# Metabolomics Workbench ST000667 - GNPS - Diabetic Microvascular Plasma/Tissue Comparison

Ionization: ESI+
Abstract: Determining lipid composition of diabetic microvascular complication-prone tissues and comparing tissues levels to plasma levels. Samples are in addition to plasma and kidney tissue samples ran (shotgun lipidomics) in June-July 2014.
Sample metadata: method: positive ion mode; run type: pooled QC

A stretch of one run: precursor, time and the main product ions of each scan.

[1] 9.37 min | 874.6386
217.0178  10; 680.6194  21; 689.6395  100; 857.7540  3; 874.6415  80

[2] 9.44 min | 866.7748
549.4829  54; 551.4974  28; 575.4979  94; 577.5132  100; 593.5057  6; 831.7338  29; 849.7440  24; 866.7709  60

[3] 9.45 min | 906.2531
221.0834  3; 281.0499  4; 295.1013  2; 341.0161  5; 355.0675  15; 415.0341  1; 429.0859  21; 503.1034  2; 889.2209  2; 906.2498  100

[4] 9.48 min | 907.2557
355.0653  9; 356.0668  5; 429.0865  11; 430.0898  10; 575.5023  6; 589.5250  4; 603.5310  4; 607.4822  7; 871.7446  7; 907.2499  100

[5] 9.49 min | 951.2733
59.0625  9; 601.5010  2; 794.5789  5; 817.5880  1; 850.6160  3; 869.6492  4; 891.6791  6; 951.2682  100

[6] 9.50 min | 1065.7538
116.9684  3; 195.0343  35; 817.5901  1; 871.6584  2; 871.7245  21; 1030.8710  2; 1047.8606  1; 1065.7585  100

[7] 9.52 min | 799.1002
197.0798  23; 198.0836  14; 217.0188  57; 227.0543  67; 259.0809  20; 411.0444  100; 511.3589  46; 605.0702  41; 781.6466  76; 799.0972  17

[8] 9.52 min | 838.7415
493.4215  15; 541.4236  6; 551.5005  34; 565.4784  100; 573.4878  19; 601.5162  5; 761.4995  4; 773.5347  6; 821.6799  6; 821.7175  8

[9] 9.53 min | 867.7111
549.4830  18; 550.4886  25; 552.4990  8; 575.5027  20; 576.5014  42; 577.5133  49; 578.5168  100; 832.7412  18; 850.7484  20; 867.7056  63

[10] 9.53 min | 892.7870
573.4836  8; 575.4989  76; 577.5154  46; 593.5048  10; 601.5155  40; 603.5308  71; 619.5187  12; 857.7509  63; 875.7580  23; 892.7836  100

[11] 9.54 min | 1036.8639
264.2668  4; 574.5474  16; 592.5619  10; 1018.8552  100; 1036.8616  39

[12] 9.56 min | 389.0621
116.9687  32; 134.9793  5; 195.0359  100; 371.0524  19; 389.0632  7

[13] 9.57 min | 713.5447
197.0804  22; 411.3426  6; 412.3561  7; 439.3773  9; 440.3825  16; 468.4099  5; 552.5060  6; 580.5355  11; 681.5153  4; 713.5406  100

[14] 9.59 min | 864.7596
519.4361  7; 549.4863  5; 551.4979  22; 565.4781  18; 577.5157  19; 591.4945  78; 593.5089  3; 599.5001  6; 847.7313  24; 864.7511  100

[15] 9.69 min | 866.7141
567.4349  3; 569.4486  21; 571.4657  9; 573.4816  20; 593.5074  3; 595.4647  16; 599.4968  9; 601.5113  4; 849.6868  18; 866.7133  100

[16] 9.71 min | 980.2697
221.0834  4; 281.0507  9; 299.0616  3; 341.0167  5; 355.0682  11; 415.0345  3; 429.0864  17; 503.1034  14; 963.2375  3; 980.2676  100

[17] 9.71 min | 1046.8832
264.2689  4; 602.5814  6; 628.5969  4; 630.6157  5; 1028.8733  79; 1046.8804  100

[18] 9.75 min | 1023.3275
59.0635  33; 195.0358  8; 578.5845  69; 596.5891  100; 604.5756  15; 606.6145  9; 622.6170  11; 650.6326  11; 1004.8797  9; 1004.9025  8

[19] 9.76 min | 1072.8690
264.2685  5; 612.6003  3; 628.5967  14; 630.6119  5; 1054.8871  100

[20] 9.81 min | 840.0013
551.4879  54; 565.4815  70; 566.4836  31; 578.5144  43; 579.5216  64; 580.5261  54; 762.5005  100; 774.5192  31; 774.5476  69; 792.5427  52

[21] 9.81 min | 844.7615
545.4483  30; 546.4537  61; 547.4609  86; 548.4709  67; 549.4741  65; 572.4705  67; 573.4751  94; 598.4845  33; 599.4893  52; 827.6948  100

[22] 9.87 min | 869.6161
571.4675  67; 572.4708  97; 573.4826  62; 574.4866  100; 597.4836  55; 598.4866  99; 599.4966  15; 600.5005  25; 834.6932  13; 852.7089  92

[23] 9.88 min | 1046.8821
116.9688  1; 195.0361  18; 196.0384  2; 264.2671  2; 602.5812  6; 604.6057  1; 620.5898  2; 630.6160  2; 873.6899  1; 1046.8820  100

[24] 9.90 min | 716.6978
59.0629  12; 59.0896  1; 356.9803  4; 369.0099  3; 374.9833  1; 575.4979  1; 601.5004  4; 601.5209  10; 716.6945  100

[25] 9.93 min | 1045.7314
116.9687  6; 195.0357  100; 851.6991  13; 899.6886  4; 955.7855  13; 1042.4717  3; 1045.7343  92

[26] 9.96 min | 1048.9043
264.2682  7; 586.5886  4; 604.5963  14; 630.6141  4; 632.6277  3; 1030.8910  100; 1048.9008  57

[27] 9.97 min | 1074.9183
264.2668  5; 612.6019  6; 630.6133  19; 1056.9048  100; 1074.9132  70

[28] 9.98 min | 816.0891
184.0730  100; 516.5123  28; 542.4413  14; 622.0531  20; 798.7215  17; 798.8004  23

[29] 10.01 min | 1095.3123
428.3062  6; 631.6145  5; 632.6235  5; 648.6193  7; 649.6252  14; 650.6301  16; 668.6417  5; 1076.9185  100; 1077.9293  16; 1095.3102  21

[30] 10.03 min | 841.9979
423.4423  3; 521.4399  18; 776.5455  9; 824.7290  100; 824.7947  13

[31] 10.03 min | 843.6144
524.4769  29; 547.4622  100; 570.4753  25; 571.4663  49; 572.4718  30; 573.4767  87; 576.5090  45; 578.5250  47; 599.5034  46; 827.6770  30

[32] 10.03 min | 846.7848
547.4650  42; 548.4712  83; 549.4756  89; 572.4707  33; 573.4780  63; 574.4860  90; 575.4900  100; 600.5013  36; 601.5057  50; 829.7107  70

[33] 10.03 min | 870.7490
263.2361  11; 571.4662  32; 573.4802  100; 575.0505  8; 575.4949  27; 599.4952  83; 601.5082  13; 835.7083  14; 853.7166  83; 870.7423  58

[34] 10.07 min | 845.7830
547.4688  46; 548.4723  80; 550.4875  61; 571.4681  39; 572.4721  81; 573.4839  52; 574.4874  100; 576.5032  40; 600.5032  42; 828.7086  64

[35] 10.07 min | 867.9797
547.4703  65; 548.4787  84; 549.4834  78; 550.4821  76; 571.4711  57; 572.4738  86; 573.4706  31; 574.4893  100; 576.5032  37; 602.5175  34

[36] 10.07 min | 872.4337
572.4725  17; 573.4843  53; 574.4875  100; 575.4951  38; 576.5032  39; 598.4875  28; 599.4988  31; 600.5031  64; 854.7246  43; 855.7268  17

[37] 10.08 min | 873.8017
573.4794  31; 574.4853  66; 575.4901  100; 576.4962  92; 577.5048  36; 599.4921  33; 600.4975  52; 601.5063  58; 602.5092  52; 856.7307  91

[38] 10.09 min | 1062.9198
264.2678  6; 600.6058  5; 618.6105  15; 632.6444  3; 636.6243  4; 902.7141  3; 1044.9031  100; 1062.9204  68

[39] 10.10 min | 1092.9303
264.2663  4; 630.6135  16; 648.6234  13; 1074.9153  100; 1092.9252  29

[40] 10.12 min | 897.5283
263.2367  4; 597.4827  27; 598.4861  21; 599.4975  100; 600.5016  67; 601.5134  27; 602.5174  22; 862.7269  4; 879.7347  20; 880.7379  43

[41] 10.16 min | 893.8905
549.4874  18; 577.5085  39; 578.5151  34; 619.5222  23; 816.6097  33; 825.6957  100; 827.6965  25; 828.6484  63; 858.6989  78; 876.7527  22

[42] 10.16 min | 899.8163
59.0638  9; 598.4858  15; 599.4938  52; 600.5002  78; 601.5082  83; 602.5155  94; 603.5180  30; 604.5253  23; 864.7379  6; 882.7487  100

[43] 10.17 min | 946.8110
311.2360  5; 599.4954  3; 601.5151  100; 647.4980  27; 649.5139  22; 929.7481  20

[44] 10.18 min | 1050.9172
195.0363  4; 264.2674  7; 401.2882  4; 614.6150  5; 632.6257  22; 650.6369  3; 1032.9054  100; 1050.9122  52

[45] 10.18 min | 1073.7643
116.9674  7; 195.0351  100; 825.6747  3; 851.6957  4; 878.7251  3; 879.7269  15; 1073.7523  75

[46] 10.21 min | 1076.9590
264.2679  5; 427.3045  3; 614.6170  6; 632.6275  20; 1058.9216  100

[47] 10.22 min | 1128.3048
221.0833  3; 281.0493  3; 295.1010  2; 341.0168  2; 355.0676  11; 429.0842  12; 503.1108  4; 577.1217  2; 1111.2916  3; 1128.3040  100

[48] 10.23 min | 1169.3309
59.0628  5; 297.2478  1; 872.7599  3; 872.7932  2; 1083.3832  1; 1108.9230  3; 1169.3248  100

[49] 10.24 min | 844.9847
184.0725  45; 545.4456  30; 545.4629  23; 547.4655  82; 571.4700  28; 573.4849  100; 575.5038  24; 577.5115  36; 599.5012  22; 659.5833  43

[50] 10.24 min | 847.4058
547.4678  33; 548.4706  12; 549.4828  86; 550.4864  30; 573.4824  97; 574.4870  37; 575.4971  100; 576.5015  39; 601.5135  22; 829.7204  11

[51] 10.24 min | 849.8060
549.4772  35; 550.4844  54; 551.4898  62; 552.4935  48; 574.4875  42; 575.4905  86; 576.4968  100; 577.5049  76; 578.5090  64; 832.7307  22

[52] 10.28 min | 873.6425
573.4832  41; 574.4861  55; 575.4970  97; 576.5000  100; 578.5167  20; 599.4978  65; 600.5012  85; 601.5142  31; 602.5165  48; 856.7369  64

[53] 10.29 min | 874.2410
573.4824  18; 574.4860  37; 575.4971  57; 576.4997  100; 578.5159  12; 599.4973  32; 600.5005  70; 601.5131  14; 602.5164  31; 856.7365  34

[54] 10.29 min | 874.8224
574.4859  43; 575.4927  74; 576.4999  100; 577.5032  100; 599.4969  22; 600.5010  71; 601.5046  85; 602.5163  32; 603.5192  38; 857.7401  71

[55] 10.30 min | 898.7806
263.2360  12; 337.2719  8; 339.2877  8; 599.4948  100; 601.5101  92; 603.1187  8; 603.5236  28; 863.7376  14; 881.7455  92; 898.7716  61

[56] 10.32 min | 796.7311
523.4678  100; 551.4996  56; 796.7317  56

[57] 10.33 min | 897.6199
311.2377  7; 312.2409  5; 313.2780  5; 551.4974  86; 552.5013  100; 599.4983  8; 601.5153  11; 623.4993  30; 624.5009  64; 880.7391  21

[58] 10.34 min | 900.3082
263.2362  3; 599.4986  40; 600.5019  78; 601.5132  55; 602.5162  100; 603.5273  12; 604.5331  16; 864.7429  5; 882.7531  40

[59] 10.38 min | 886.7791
573.4810  10; 587.4963  87; 589.5113  94; 599.4969  31; 601.5115  83; 603.5267  8; 615.5275  11; 851.7389  5; 869.7490  35; 886.7722  100

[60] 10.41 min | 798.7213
240.2403  8; 523.4659  28; 524.4671  88; 525.4714  100; 551.4986  22; 552.5032  60; 553.5025  32; 553.5414  9
